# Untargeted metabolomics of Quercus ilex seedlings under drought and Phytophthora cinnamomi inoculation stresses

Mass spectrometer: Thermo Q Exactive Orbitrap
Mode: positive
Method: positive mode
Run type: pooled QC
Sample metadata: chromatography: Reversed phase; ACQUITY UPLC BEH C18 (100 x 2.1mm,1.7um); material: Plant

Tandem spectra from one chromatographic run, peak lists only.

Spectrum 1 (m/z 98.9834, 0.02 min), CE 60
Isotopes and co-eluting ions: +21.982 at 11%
62.9629   1
80.9734   2
98.9839   100

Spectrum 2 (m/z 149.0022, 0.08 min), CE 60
55.9345   18
56.9648   23
60.9865   7
65.0385   9
72.9371   6
78.9969   32
84.9596   100
90.9477   7
97.0075   52
102.9703   11
106.9918   10
111.0231   30
125.0024   20
139.0181   8

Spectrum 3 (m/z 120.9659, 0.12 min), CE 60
56.9649   25
70.9417   2
78.9969   5
84.9596   100
88.9523   4
91.0541   2
93.0697   2
95.0489   3
97.0075   8
102.9701   13
103.0540   3
107.0008   2
111.0233   7

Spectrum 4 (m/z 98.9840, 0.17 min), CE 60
62.9629   1
80.9735   3
98.9841   100

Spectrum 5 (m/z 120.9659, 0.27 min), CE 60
56.9649   26
70.9418   2
78.9969   3
84.9596   100
88.9522   3
88.9902   2
91.0541   2
93.0698   2
97.0075   7
102.9702   14
103.0540   2
105.0448   2
107.0008   3
111.0233   5

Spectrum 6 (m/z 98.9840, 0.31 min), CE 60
62.9629   1
80.9735   3
98.9841   100

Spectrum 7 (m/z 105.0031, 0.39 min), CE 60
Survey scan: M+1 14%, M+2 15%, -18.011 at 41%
68.9820   65
86.9926   100
105.0031   52

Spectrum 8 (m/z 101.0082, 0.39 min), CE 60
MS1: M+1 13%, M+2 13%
52.1003   3
54.3677   3
67.4997   4
68.9820   67
86.9926   100
95.9662   4

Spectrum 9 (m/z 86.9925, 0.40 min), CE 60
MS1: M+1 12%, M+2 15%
54.0480   2
56.5373   2
60.4429   2
68.9821   55
82.8065   3
86.9926   100

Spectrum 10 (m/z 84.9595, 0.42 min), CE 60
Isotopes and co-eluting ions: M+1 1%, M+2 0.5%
56.9649   100
71.9517   4
84.9596   73

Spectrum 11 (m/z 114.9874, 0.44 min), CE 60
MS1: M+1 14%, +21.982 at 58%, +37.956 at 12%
55.9345   36
66.9069   28
70.0652   66
73.0396   54
82.0579   26
86.9926   76
105.0033   100

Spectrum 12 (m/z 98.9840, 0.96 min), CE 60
62.9629   1
80.9734   3
98.9841   100

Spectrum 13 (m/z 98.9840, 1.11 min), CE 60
62.9629   1
80.9734   3
98.9841   100

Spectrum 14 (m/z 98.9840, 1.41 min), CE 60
62.9629   1
80.9735   3
98.9841   100

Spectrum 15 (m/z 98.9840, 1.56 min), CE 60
62.9630   1
80.9735   3
98.9841   100

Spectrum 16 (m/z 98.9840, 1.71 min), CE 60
62.9629   1
80.9734   3
98.9841   100

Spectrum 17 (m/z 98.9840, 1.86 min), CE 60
62.9629   1
80.9735   3
98.9841   100

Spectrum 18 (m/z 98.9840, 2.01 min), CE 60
62.9629   1
80.9734   3
98.9840   100

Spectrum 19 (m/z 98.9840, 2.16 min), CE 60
62.9629   1
80.9734   3
98.9840   100

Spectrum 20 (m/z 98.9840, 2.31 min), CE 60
62.9629   1
80.9734   4
98.9840   100

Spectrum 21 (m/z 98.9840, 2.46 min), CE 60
62.9630   1
80.9734   3
98.9841   100

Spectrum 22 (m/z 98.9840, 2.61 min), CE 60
62.9629   1
80.9734   3
98.9841   100

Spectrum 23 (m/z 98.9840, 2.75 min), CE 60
62.9630   1
80.9734   3
98.9840   100

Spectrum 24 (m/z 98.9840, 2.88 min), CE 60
62.9629   1
80.9735   3
98.9841   100

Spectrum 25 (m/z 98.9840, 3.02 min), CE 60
62.9629   1
80.9734   3
98.9840   100

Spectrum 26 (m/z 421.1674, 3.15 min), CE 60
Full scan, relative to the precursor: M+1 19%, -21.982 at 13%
69.0335   1
100.9925   2
118.0648   2
123.0439   5
127.0383   2
153.0182   5
153.0298   2
198.1749   2
210.2192   2
363.1242   3
421.1681   100

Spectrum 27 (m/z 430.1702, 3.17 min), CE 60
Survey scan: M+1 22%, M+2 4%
53.3938   69
61.0392   75
67.4055   58
76.2947   83
86.2135   81
91.4472   98
95.7333   71
132.9496   85
173.5354   81
222.4857   100

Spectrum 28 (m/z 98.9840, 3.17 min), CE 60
62.9629   1
80.9734   3
98.9841   100

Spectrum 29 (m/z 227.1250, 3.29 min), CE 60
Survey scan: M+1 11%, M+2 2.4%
61.9806   2
69.0698   3
79.0543   4
81.0698   4
91.0543   7
95.0490   9
96.0807   5
105.0448   6
107.0489   7
167.0704   8
200.7801   3
227.1253   100

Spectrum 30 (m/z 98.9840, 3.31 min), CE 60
62.9630   1
80.9734   3
98.9841   100

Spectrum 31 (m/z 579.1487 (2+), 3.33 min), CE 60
81.0334   11
123.0439   47
127.0388   100
135.0439   42
139.0388   44
147.0439   11
163.0388   31
167.0341   9
203.0341   11
247.0599   10
271.0598   19
275.0548   11
287.0549   21
409.0921   11

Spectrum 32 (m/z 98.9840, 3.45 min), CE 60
62.9630   1
80.9734   2
81.0697   1
98.9841   100

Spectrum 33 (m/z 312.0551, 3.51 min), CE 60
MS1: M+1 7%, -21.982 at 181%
117.9884   32
132.0439   38
173.0212   92
174.0244   100

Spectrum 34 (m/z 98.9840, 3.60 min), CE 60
62.9630   1
80.9734   3
98.9840   100

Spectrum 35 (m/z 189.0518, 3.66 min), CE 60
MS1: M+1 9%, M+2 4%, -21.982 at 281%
53.9393   44
67.0542   52
70.0650   67
79.0544   49
83.0490   70
84.9597   92
91.0540   87
95.0490   100
105.0699   74
121.9726   94
146.9943   61
156.0942   79
189.0519   78

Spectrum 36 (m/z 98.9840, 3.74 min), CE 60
62.9629   1
80.9734   3
81.0697   1
98.9841   100

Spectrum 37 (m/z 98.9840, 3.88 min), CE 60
62.9629   1
80.9735   3
81.0697   1
98.9841   100

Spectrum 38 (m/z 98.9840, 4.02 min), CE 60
62.9629   1
80.9734   2
81.0699   1
98.9841   100

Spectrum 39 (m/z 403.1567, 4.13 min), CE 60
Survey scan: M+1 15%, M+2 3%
70.0650   1
123.0441   1
177.0543   1
271.1151   4
403.1572   100

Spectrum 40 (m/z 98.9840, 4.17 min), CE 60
62.9629   1
80.9734   2
81.0698   1
98.9840   100

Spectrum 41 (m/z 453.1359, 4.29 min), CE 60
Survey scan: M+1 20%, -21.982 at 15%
69.0335   1
82.0408   1
98.9171   1
123.0440   1
139.0390   2
195.0085   1
453.1364   100

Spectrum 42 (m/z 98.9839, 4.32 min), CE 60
62.9630   1
80.9735   2
81.0698   1
98.9841   100

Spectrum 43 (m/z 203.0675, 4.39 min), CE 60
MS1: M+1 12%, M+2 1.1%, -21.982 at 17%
55.0543   52
67.0543   76
69.0700   42
79.0542   88
81.0699   44
84.9598   47
93.0699   65
95.0854   52
121.1015   51
156.9747   89
158.9901   54
174.9853   100
182.2125   40
189.0013   80

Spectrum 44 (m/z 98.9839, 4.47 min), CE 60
62.9629   1
80.9735   2
81.0699   1
98.9841   100

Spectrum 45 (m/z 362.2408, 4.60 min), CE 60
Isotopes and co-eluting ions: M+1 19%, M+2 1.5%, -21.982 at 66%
91.0265   2
91.0542   2
123.0442   4
153.1006   2
167.0690   1
209.8555   2
282.7241   2
362.2410   100

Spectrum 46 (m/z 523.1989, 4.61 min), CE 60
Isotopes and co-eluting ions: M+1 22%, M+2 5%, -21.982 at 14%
351.1262   1
393.1377   3
463.1770   4
523.1995   100

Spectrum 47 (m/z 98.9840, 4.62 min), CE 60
62.9630   1
80.9734   3
81.0698   1
98.9841   100

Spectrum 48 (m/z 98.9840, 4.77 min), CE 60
62.9630   1
80.9734   2
81.0698   1
98.9841   100

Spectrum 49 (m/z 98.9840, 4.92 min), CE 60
62.9630   1
80.9734   2
81.0698   1
98.9841   100

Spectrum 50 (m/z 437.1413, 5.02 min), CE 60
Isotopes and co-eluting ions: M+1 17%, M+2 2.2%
79.0547   1
91.0541   1
99.0510   1
109.1012   1
371.6980   1
437.1415   100

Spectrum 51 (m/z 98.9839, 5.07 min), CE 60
62.9629   1
80.9734   2
81.0698   1
98.9841   100

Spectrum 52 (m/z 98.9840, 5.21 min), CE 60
62.9629   1
80.9734   2
98.9841   100

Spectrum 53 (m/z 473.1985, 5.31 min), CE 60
97.0291   1
112.1248   1
252.1634   1
278.1147   1
341.0278   2
368.1249   3
380.1250   2
383.1117   1
398.1333   17
410.4394   1
443.1848   2
473.1971   100

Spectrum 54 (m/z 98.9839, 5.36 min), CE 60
62.9630   1
80.9734   2
98.9841   100

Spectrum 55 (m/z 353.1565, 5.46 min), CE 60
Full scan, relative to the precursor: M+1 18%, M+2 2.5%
114.0911   1
353.1569   100

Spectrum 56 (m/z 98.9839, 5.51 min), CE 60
62.9629   1
80.9734   2
98.9841   100

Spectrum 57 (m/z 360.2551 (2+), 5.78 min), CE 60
69.0698   19
79.0542   18
91.0545   6
96.0806   18
114.0912   100
228.1590   7
295.2002   16
303.7144   9
351.7423   31
352.2436   8
360.2539   11
493.3395   8
571.3857   6
606.4201   9

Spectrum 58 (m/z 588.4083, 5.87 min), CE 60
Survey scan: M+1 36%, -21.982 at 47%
570.3981   1
588.4093   100

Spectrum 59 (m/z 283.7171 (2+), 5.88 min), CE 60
69.0698   14
79.0541   10
96.0806   19
97.0646   3
113.1072   6
114.0913   100
115.0946   4
209.1647   6
228.1594   2
322.2486   4
435.3328   3
453.3428   4

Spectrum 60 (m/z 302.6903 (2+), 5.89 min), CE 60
55.0544   3
56.9649   7
69.0698   9
79.0541   4
96.0807   13
180.6014   3
188.0591   2
219.1322   2
228.1378   4
237.1434   5
265.1223   3
293.6857   14
294.1877   3
302.6909   100

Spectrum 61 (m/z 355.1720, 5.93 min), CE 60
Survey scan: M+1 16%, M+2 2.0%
88.7926   2
355.1725   100

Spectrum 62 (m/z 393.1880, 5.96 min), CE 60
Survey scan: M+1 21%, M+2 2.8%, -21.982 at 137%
177.0907   1
393.1882   100

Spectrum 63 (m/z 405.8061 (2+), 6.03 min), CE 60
69.0698   16
79.0541   11
96.0806   19
97.0646   3
113.1071   6
114.0913   100
115.0946   4
132.1018   3
209.1648   7
227.1753   3
228.1593   6
322.2484   3
453.3426   3
566.4282   5

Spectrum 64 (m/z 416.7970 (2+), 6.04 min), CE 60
69.0698   19
79.0541   19
93.0698   9
96.0807   19
114.0913   100
121.1011   7
351.7421   27
352.2437   7
360.2551   14
407.7919   7
408.2846   24
408.7859   9
416.7975   22
606.4207   8

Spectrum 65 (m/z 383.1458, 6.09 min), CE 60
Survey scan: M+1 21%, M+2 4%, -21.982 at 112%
60.0385   12
67.9027   14
91.0540   20
106.9527   14
158.0904   17
216.8277   17
221.1149   21
338.8936   18
353.1348   19
383.1425   100

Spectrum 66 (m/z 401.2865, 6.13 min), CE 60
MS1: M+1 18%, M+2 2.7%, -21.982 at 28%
56.9648   1
79.0539   1
81.0697   1
91.0542   1
273.0665   1
315.0834   1
374.7396   1
377.3982   1
383.1470   1
401.2869   100

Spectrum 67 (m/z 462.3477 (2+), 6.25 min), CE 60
69.0698   15
79.0541   10
96.0806   20
113.1071   7
114.0913   100
115.0945   4
209.1646   9
227.1751   5
228.1591   8
322.2486   3
341.2419   3
565.4432   4
566.4299   5
679.5134   4

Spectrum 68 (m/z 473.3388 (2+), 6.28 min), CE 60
69.0699   21
79.0543   17
96.0807   17
114.0913   100
228.1603   9
351.7426   9
360.2574   10
408.2853   21
408.7852   11
416.7971   15
464.8268   18
465.3286   15
473.3374   39
719.4960   12

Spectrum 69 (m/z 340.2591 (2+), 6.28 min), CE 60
69.0697   13
79.0540   10
96.0806   19
97.0645   2
113.1071   7
114.0911   100
115.0944   4
209.1644   7
228.1589   3
322.2482   3
435.3322   2
453.3425   2
566.4269   3

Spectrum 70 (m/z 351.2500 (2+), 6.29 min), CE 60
69.0698   14
79.0541   10
96.0807   16
113.1071   4
114.0913   100
115.0945   4
209.1646   5
285.7028   6
342.2446   11
342.7430   5
351.2476   13
475.3253   5
588.4094   18
589.4128   4

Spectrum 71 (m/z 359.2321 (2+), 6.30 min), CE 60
56.9649   5
69.0698   10
79.0541   4
96.0807   18
114.0912   3
170.0485   4
180.6012   3
188.0595   3
228.1381   4
237.1432   4
265.1218   2
293.6855   4
350.2279   3
359.2329   100

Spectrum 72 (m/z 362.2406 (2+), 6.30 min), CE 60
77.9393   3
77.9445   3
96.0806   2
114.0911   4
362.2408   49
683.4858   2
701.4933   100
702.4955   27
703.5015   2

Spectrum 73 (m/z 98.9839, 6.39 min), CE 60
62.9629   1
80.9734   2
98.9841   100

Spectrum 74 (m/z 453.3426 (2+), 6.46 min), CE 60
69.0698   15
79.0541   12
96.0807   25
113.1071   5
114.0913   100
115.0947   4
209.1652   6
228.1595   8
291.1201   6
434.3479   5
435.3328   5
547.4335   6
548.4186   8
661.5029   6

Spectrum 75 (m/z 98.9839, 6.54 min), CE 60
62.9630   1
80.9735   2
98.9841   100

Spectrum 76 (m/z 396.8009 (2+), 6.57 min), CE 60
69.0697   14
79.0540   10
96.0806   21
97.0646   2
113.1071   7
114.0911   100
115.0945   4
209.1645   8
226.1909   3
227.1749   2
228.1590   3
322.2483   3
435.3322   2
566.4272   2

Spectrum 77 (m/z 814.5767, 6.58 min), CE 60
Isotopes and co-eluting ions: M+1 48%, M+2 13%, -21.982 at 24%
796.5640   1
814.5770   100

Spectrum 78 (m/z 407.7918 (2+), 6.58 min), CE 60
69.0698   15
79.0541   11
96.0806   16
114.0912   100
115.0945   4
209.1646   5
342.2447   12
342.7438   5
398.7866   15
399.2868   7
407.7906   19
587.4251   4
588.4099   6
701.4931   10

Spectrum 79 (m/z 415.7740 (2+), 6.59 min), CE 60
69.0698   10
79.0541   4
96.0806   18
113.1072   2
114.0912   7
170.0485   4
188.0592   3
228.1380   4
237.1431   5
265.1215   3
283.1326   2
293.6855   4
360.1958   2
415.7746   100

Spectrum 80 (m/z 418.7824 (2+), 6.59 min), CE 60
69.0698   3
79.0541   2
90.5099   1
96.0807   4
104.6949   1
113.1072   2
114.0913   22
209.1661   2
315.0855   1
387.7964   1
418.7829   100
796.5634   1
814.5767   29
815.5809   12

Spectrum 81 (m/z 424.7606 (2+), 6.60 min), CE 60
69.0698   22
79.0541   14
96.0807   22
113.1072   5
114.0912   100
115.0948   6
142.0158   8
158.0109   9
318.6833   5
359.2130   10
359.7162   6
415.7558   35
416.2571   14
424.7606   51

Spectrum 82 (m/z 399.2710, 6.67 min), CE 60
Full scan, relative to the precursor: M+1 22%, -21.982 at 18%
79.0542   1
93.0697   1
114.0915   1
219.1738   1
369.2569   1
399.2714   100

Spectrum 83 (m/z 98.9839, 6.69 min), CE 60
62.9629   1
80.9734   2
98.9841   100

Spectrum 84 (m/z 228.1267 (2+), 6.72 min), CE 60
56.9648   100
79.0541   26
81.0698   31
91.0542   56
105.0698   38
122.0726   28
133.1011   75
137.0958   67
190.9253   36
213.9406   25
219.1214   33
228.1274   62
265.1112   46
283.1219   41

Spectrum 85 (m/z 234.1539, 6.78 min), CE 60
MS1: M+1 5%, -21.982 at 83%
52.1437   2
55.9344   3
56.2861   2
57.4878   2
61.4889   3
68.1139   2
91.4463   4
91.4510   4
100.7088   3
171.9209   5
173.3641   3
210.4750   3
234.1544   100

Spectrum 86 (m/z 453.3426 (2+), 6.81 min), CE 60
69.0697   13
79.0541   9
96.0806   23
113.1071   9
114.0912   100
115.0945   4
209.1646   11
226.1910   4
227.1749   3
228.1591   6
322.2482   4
341.2423   3
435.3322   3
566.4295   3

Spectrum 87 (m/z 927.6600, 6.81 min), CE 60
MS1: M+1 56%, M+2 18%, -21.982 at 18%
103.0678   4
103.0757   3
909.6494   1
927.6611   100

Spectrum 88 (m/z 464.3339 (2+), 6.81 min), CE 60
69.0697   14
79.0541   13
96.0806   18
114.0912   100
209.1646   6
342.2449   7
398.7867   14
399.2857   6
407.7941   5
455.3284   19
455.8287   9
464.3326   19
587.4250   5
701.4966   7

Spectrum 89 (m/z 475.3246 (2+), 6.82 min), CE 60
69.0698   1
79.0541   2
91.4489   1
93.0697   2
96.0807   2
114.0912   6
118.8303   1
121.1011   1
149.0958   1
475.3250   100
909.6491   1
910.6486   1
927.6600   14
928.6641   7

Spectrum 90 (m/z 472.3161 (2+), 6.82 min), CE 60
69.0698   8
79.0541   5
96.0807   17
113.1072   3
114.0912   11
170.0486   4
188.0592   4
228.1383   3
237.1432   3
265.1219   3
283.1325   3
293.6857   3
360.1945   2
472.3168   100

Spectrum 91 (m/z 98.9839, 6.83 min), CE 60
62.9629   1
80.9734   2
98.9841   100
